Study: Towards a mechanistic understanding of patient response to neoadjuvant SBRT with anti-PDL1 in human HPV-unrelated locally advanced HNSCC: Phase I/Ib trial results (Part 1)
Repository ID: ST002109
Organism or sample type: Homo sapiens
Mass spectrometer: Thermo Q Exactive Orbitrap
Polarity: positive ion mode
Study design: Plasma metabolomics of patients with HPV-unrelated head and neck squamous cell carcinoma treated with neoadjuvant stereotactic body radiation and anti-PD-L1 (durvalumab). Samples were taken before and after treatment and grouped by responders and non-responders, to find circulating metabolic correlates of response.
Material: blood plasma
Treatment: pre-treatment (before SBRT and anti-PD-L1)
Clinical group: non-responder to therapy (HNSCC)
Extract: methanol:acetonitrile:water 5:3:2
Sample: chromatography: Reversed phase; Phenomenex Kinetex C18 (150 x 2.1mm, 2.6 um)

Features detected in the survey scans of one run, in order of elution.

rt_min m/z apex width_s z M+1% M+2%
0.07 70.041 1.7e4 3 - - -
0.08 162.998 1.6e4 2 - - -
0.08 148.097 2.3e4 5 - - -
0.08 181.026 2.2e4 7 - - -
0.09 284.266 2.2e4 6 - - -
0.09 429.089 2.2e4 3 - - -
0.09 266.139 2.0e4 3 - - -
0.09 521.137 1.9e4 3 - - -
0.09 613.163 1.8e4 5 - - -
0.10 762.179 1.8e4 3 - - -
0.10 85.085 1.8e4 8 - - -
0.10 186.112 2.1e4 3 - - -
0.10 281.247 2.1e4 4 - - -
0.10 263.149 1.9e4 10 - - -
0.10 130.017 1.7e4 4 - - -
0.11 128.118 2.2e4 4 - - -
0.11 119.086 2.0e4 10 - - -
0.11 188.092 1.9e4 5 - - -
0.12 227.022 2.7e4 3 - - -
0.12 221.117 2.3e4 11 - - -
0.12 359.028 2.2e4 3 - - -
0.12 133.050 2.0e4 8 - - -
0.12 223.169 1.9e4 4 - - -
0.13 521.137 1.7e4 2 - - -
0.14 196.097 2.6e4 5 - - -
0.14 155.994 2.2e4 11 - - -
0.14 163.112 2.1e4 4 - - -
0.14 81.034 2.0e4 18 - - -
0.14 168.055 1.9e4 9 - - -
0.15 337.062 1.8e4 5 - - -
0.17 171.076 2.6e4 5 - - -
0.17 129.074 2.3e4 10 - - -
0.17 389.973 2.1e4 5 - - -
0.17 118.035 2.0e4 4 - - -
0.18 134.060 1.7e4 3 - - -
0.19 129.055 1.2e5 3 - - -
0.19 148.097 2.1e4 3 - - -
0.19 150.055 1.7e4 4 - - -
0.20 266.139 1.6e4 2 - - -
0.20 163.112 1.8e4 5 - - -
0.21 184.097 2.9e4 27 - - -
0.21 224.128 2.2e4 7 - - -
0.21 200.128 2.1e4 5 - - -
0.23 90.508 2.1e4 4 - - -
0.23 200.092 1.7e4 4 - - -
0.24 92.523 1.8e4 5 - - -
0.24 129.139 2.6e4 5 - - -
0.24 127.058 2.3e4 21 - - -
0.24 128.046 2.0e4 3 - - -
0.25 137.132 1.7e4 5 - - -
0.25 118.033 1.7e4 2 - - -
0.26 181.026 1.8e4 4 - - -
0.26 130.123 2.5e4 26 - - -
0.28 129.055 1.2e5 3 - - -
0.28 194.081 2.8e4 27 - - -
0.28 357.066 2.7e4 21 - - -
0.28 150.055 2.2e4 4 - - -
0.28 130.017 2.2e4 6 - - -
0.28 406.138 1.9e4 8 - - -
0.28 389.973 1.9e4 5 - - -
0.29 200.128 2.3e4 4 - - -
0.31 150.091 2.0e4 11 - - -
0.31 281.247 1.9e4 13 - - -
0.31 129.055 1.3e5 3 - - -
0.31 172.206 2.6e4 22 - - -
0.31 227.983 2.4e4 8 - - -
0.31 215.164 2.3e4 14 - - -
0.31 193.122 2.2e4 9 - - -
0.31 168.102 2.2e4 23 - - -
0.32 242.982 2.6e4 26 - - -
0.32 100.012 2.3e4 4 - - -
0.32 158.986 2.1e4 7 - - -
0.32 116.972 2.1e4 4 - - -
0.33 109.522 2.3e4 2 - - -
0.33 337.014 2.2e4 2 - - -
0.33 613.162 2.0e4 5 - - -
0.33 263.149 2.0e4 2 - - -
0.33 76.077 1.9e4 5 - - -
0.33 159.076 1.9e4 5 - - -
0.34 69.071 2.3e4 20 - - -
0.34 85.085 1.9e4 5 - - -
0.34 190.107 1.9e4 4 - - -
0.35 411.093 2.7e4 17 - - -
0.35 201.148 2.6e4 30 - - -
0.35 213.148 2.5e4 26 - - -
0.35 181.026 2.4e4 12 - - -
0.35 80.025 2.3e4 16 - - -
0.35 200.092 2.1e4 11 - - -
0.35 762.179 2.1e4 6 - - -
0.35 169.035 2.0e4 4 - - -
0.36 253.216 2.7e4 22 - - -
0.36 165.127 1.8e4 5 - - -
0.38 389.973 2.1e4 3 - - -
0.38 119.086 2.2e4 13 - - -
0.38 429.089 2.2e4 5 - - -
0.38 125.024 1.7e4 2 - - -
0.38 202.107 1.6e4 4 - - -
0.39 161.970 2.4e4 24 - - -
0.39 146.030 2.2e4 13 - - -
0.39 197.117 2.0e4 8 - - -
0.40 168.055 2.3e4 13 - - -
0.40 182.058 2.2e4 18 - - -
0.40 129.055 1.2e5 5 - - -
0.42 116.972 2.1e4 10 - - -
0.42 221.117 2.4e4 14 - - -
0.42 118.066 2.1e4 17 - - -
0.44 121.040 2.2e4 21 - - -
0.44 137.133 2.1e4 9 - - -
0.45 611.187 2.6e4 8 - - -
0.45 227.022 2.4e4 5 - - -
0.45 658.225 2.3e4 12 - - -
0.45 129.102 2.2e4 7 - - -
0.45 130.017 2.1e4 4 - - -
0.45 267.268 2.0e4 6 - - -
0.45 447.099 2.0e4 3 - - -
0.45 521.137 2.0e4 3 - - -
0.45 150.091 1.9e4 5 - - -
0.45 109.522 2.7e4 3 - - -
0.45 88.113 2.3e4 9 - - -
0.45 71.030 2.3e4 11 - - -
0.45 163.112 1.9e4 6 - - -
0.46 162.998 2.6e4 24 - - -
0.46 217.106 2.2e4 6 - - -
0.46 213.983 2.1e4 6 - - -
0.46 211.133 2.1e4 12 - - -
0.47 180.087 2.6e4 26 - - -
0.47 159.102 2.2e4 24 - - -
0.47 78.000 1.9e4 2 - - -
0.47 120.081 2.3e4 16 - - -
0.48 185.983 2.7e4 9 - - -
0.48 75.101 2.6e4 13 - - -
0.48 115.070 2.3e4 12 - - -
0.48 81.034 2.1e4 3 - - -
0.48 85.085 1.7e4 4 - - -
0.48 165.127 1.7e4 4 - - -
0.49 129.074 2.1e4 3 - - -
0.50 129.055 1.2e5 3 - - -
0.50 130.077 3.1e4 11 - - -
0.50 359.028 2.6e4 21 - - -
0.50 185.081 2.1e4 4 - - -
0.50 168.102 2.0e4 2 - - -
0.50 263.149 1.9e4 7 - - -
0.50 281.247 1.8e4 3 - - -
0.50 109.065 2.2e4 28 - - -
0.50 224.128 2.1e4 9 - - -
0.51 179.107 2.4e4 26 - - -
0.51 154.123 2.2e4 27 - - -
0.51 200.128 2.0e4 2 - - -
0.51 130.159 1.9e4 5 - - -
0.51 117.960 1.8e4 2 - - -
0.54 74.033 3.0e5 1 - - -
0.54 174.991 2.1e5 3 - - -
0.54 137.987 7.3e4 2 - - -
0.55 126.537 3.0e5 4 - - -
0.55 156.984 2.7e5 3 - - -
0.55 299.970 2.3e5 3 - - -
0.55 211.039 1.8e5 4 - - -
0.55 147.999 1.7e5 2 - - -
0.55 260.977 1.7e5 2 - - -
0.55 188.023 1.7e5 3 - - -
0.55 157.005 1.7e5 3 - - -
0.55 170.012 1.6e5 3 - - -
0.55 193.002 1.5e5 3 - - -
0.55 276.954 1.4e5 2 - - -
0.55 107.031 1.4e5 3 - - -
0.55 177.007 1.3e5 3 - - -
0.55 258.944 1.3e5 2 - - -
0.55 163.003 1.2e5 3 - - -
0.55 92.542 1.1e5 2 - - -
0.55 133.968 1.1e5 3 - - -
0.55 155.013 9.5e4 2 - - -
0.55 152.002 9.3e4 2 - - -
0.55 81.018 8.4e4 2 - - -
0.55 115.958 7.8e4 2 - - -
0.55 158.981 7.2e4 2 - - -
0.55 263.926 6.4e4 2 - - -
0.55 174.995 6.1e4 2 - - -
0.55 302.003 2.8e5 3 - - -
0.55 216.018 2.5e5 3 - - -
0.55 107.040 1.7e5 3 - - -
0.55 169.529 1.3e5 2 - - -
0.55 193.028 1.0e5 2 - - -
0.55 85.029 8.8e4 1 - - -
0.55 90.020 7.7e4 2 - - -
0.55 272.961 6.9e4 2 - - -
0.56 136.001 1.2e5 2 - - -
0.56 161.029 8.8e4 2 - - -
0.56 119.988 6.1e4 1 - - -
0.56 160.524 3.1e5 3 - - -
0.56 143.004 2.5e5 2 - - -
0.56 184.030 1.9e5 2 - - -
0.56 172.045 1.8e5 2 - - -
0.56 177.024 1.8e5 2 - - -
0.56 177.051 1.8e5 2 - - -
0.56 140.011 1.7e5 2 - - -
0.56 118.548 1.5e5 2 - - -
0.56 99.045 1.4e5 3 - - -
0.56 325.019 1.2e5 3 - - -
0.56 309.041 1.0e5 1 - - -
0.56 139.527 9.4e4 2 - - -
